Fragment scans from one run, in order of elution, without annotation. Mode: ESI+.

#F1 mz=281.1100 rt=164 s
(60.081, 683) | (64.968, 50) |
(171.936, 61) | (180.021, 884) |
(184.002, 64) | (222.032, 999) |
(276.874, 69)

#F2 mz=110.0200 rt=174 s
(67.054, 116) | (81.070, 43) |
(87.004, 999) | (96.009, 131)

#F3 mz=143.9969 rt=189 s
(60.958, 49) | (79.018, 50) |
(84.960, 993) | (88.076, 42) |
(97.008, 293) | (102.970, 235) |
(120.024, 718) | (120.981, 120) |
(121.966, 48) | (122.019, 999)

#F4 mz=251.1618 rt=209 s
(90.101, 49) | (193.099, 49) |
(229.076, 87) | (251.162, 999)

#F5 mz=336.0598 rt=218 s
(66.882, 162) | (109.867, 159) |
(112.046, 210) | (125.151, 156) |
(157.093, 170) | (270.074, 220) |
(280.205, 204) | (304.190, 185) |
(336.061, 999)

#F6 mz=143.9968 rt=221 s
(60.958, 53) | (84.960, 908) |
(97.008, 291) | (102.970, 232) |
(120.024, 553) | (120.981, 88) |
(122.019, 999)

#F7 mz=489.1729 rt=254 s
(154.932, 49) | (172.942, 292) |
(190.953, 252) | (327.160, 52) |
(345.174, 85) | (363.185, 73) |
(407.119, 83) | (425.131, 316) |
(443.140, 999) | (444.147, 58)

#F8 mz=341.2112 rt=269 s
(67.055, 331) | (79.054, 341) |
(81.070, 517) | (93.070, 484) |
(95.086, 252) | (107.049, 360) |
(107.085, 295) | (121.101, 574) |
(133.065, 592) | (133.101, 222) |
(135.117, 536) | (145.064, 331) |
(145.101, 118) | (147.080, 433) |
(151.039, 248) | (157.065, 233) |
(323.201, 424) | (341.214, 999)

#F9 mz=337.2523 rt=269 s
(73.897, 63) | (209.133, 999) |
(227.142, 581) | (319.242, 484) |
(320.244, 94) | (337.255, 542)

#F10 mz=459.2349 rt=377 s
(53.018, 75) | (100.917, 96) |
(118.843, 101) | (185.812, 94) |
(211.271, 86) | (313.168, 107) |
(459.233, 999)

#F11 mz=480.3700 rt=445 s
(59.994, 26) | (60.019, 25) |
(66.881, 23) | (69.086, 29) |
(84.098, 28) | (109.915, 29) |
(114.934, 28) | (292.223, 223) |
(364.908, 32) | (480.366, 999)

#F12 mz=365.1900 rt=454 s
(72.937, 48) | (179.052, 43) |
(279.104, 87) | (281.120, 294) |
(283.136, 62) | (299.130, 229) |
(301.146, 999) | (319.157, 758) |
(337.169, 75)

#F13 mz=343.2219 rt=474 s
(53.047, 15) | (59.067, 18) |
(62.982, 39) | (70.065, 81) |
(112.099, 338) | (113.070, 24) |
(127.870, 18) | (221.209, 20) |
(229.996, 35) | (243.006, 29) |
(300.023, 24) | (302.019, 141) |
(343.222, 999)

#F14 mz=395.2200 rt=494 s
(116.972, 319) | (116.985, 166) |
(145.016, 136) | (158.995, 395) |
(173.011, 627) | (174.990, 857) |
(177.006, 347) | (185.011, 155) |
(187.026, 269) | (189.006, 984) |
(199.027, 151) | (203.021, 242) |
(209.083, 116) | (313.167, 281) |
(330.179, 133) | (331.178, 999) |
(349.187, 694) | (367.202, 126)

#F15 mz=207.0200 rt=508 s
(80.948, 50) | (113.964, 54) |
(115.964, 999) | (116.972, 51) |
(133.975, 403) | (156.990, 52) |
(165.991, 72) | (184.001, 110) |
(189.164, 48)

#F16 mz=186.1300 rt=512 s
(88.022, 139) | (119.852, 26) |
(120.965, 63) | (122.965, 230) |
(145.981, 48) | (186.128, 999)

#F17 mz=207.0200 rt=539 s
(115.964, 999) | (116.972, 64) |
(133.975, 320) | (156.990, 44) |
(165.991, 65) | (184.001, 101)

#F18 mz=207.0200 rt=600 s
(115.964, 999) | (133.974, 355) |
(165.991, 54) | (184.001, 114)

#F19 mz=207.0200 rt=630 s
(115.964, 999) | (116.972, 56) |
(133.975, 403) | (165.991, 65) |
(184.001, 136)

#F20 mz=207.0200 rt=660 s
(115.964, 999) | (116.972, 60) |
(133.975, 384) | (165.991, 94) |
(184.002, 103)

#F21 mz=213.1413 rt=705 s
(88.076, 31) | (90.903, 72) |
(129.048, 297) | (131.027, 40) |
(131.930, 205) | (145.043, 451) |
(147.022, 44) | (149.940, 753) |
(167.951, 36) | (179.100, 81) |
(195.131, 283) | (197.110, 134) |
(213.142, 999)

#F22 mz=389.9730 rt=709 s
(90.977, 259) | (104.992, 70) |
(130.996, 68) | (132.003, 762) |
(136.958, 67) | (146.019, 467) |
(149.899, 121) | (204.941, 110) |
(206.822, 68) | (222.952, 81) |
(273.963, 378) | (279.004, 433) |
(291.972, 999) | (301.994, 559) |
(304.980, 81) | (321.982, 313) |
(345.984, 426) | (389.973, 357)

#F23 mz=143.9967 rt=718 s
(56.965, 146) | (60.958, 121) |
(61.928, 68) | (62.929, 158) |
(70.013, 100) | (79.018, 799) |
(84.960, 999) | (88.023, 508) |
(97.007, 126) | (97.028, 42) |
(102.970, 260) | (103.956, 87) |
(116.972, 58) | (120.024, 185) |
(120.965, 347) | (120.980, 106) |
(121.966, 912) | (122.019, 810)

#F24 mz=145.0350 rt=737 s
(62.929, 41) | (84.960, 104) |
(97.008, 101) | (121.966, 198) |
(122.019, 999)

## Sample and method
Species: Homo sapiens
MS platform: Q Exactive
Preparation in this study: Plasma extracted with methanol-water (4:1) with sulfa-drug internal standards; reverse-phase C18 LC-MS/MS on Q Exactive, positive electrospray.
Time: Visit2
Method: C18 positive mode Q Exactive
Extract: methanol-water (4:1)
Sampling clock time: 23:15
Clinical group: sleep deprivation
Material: blood plasma
Data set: ONR Primary - Human-Plasma
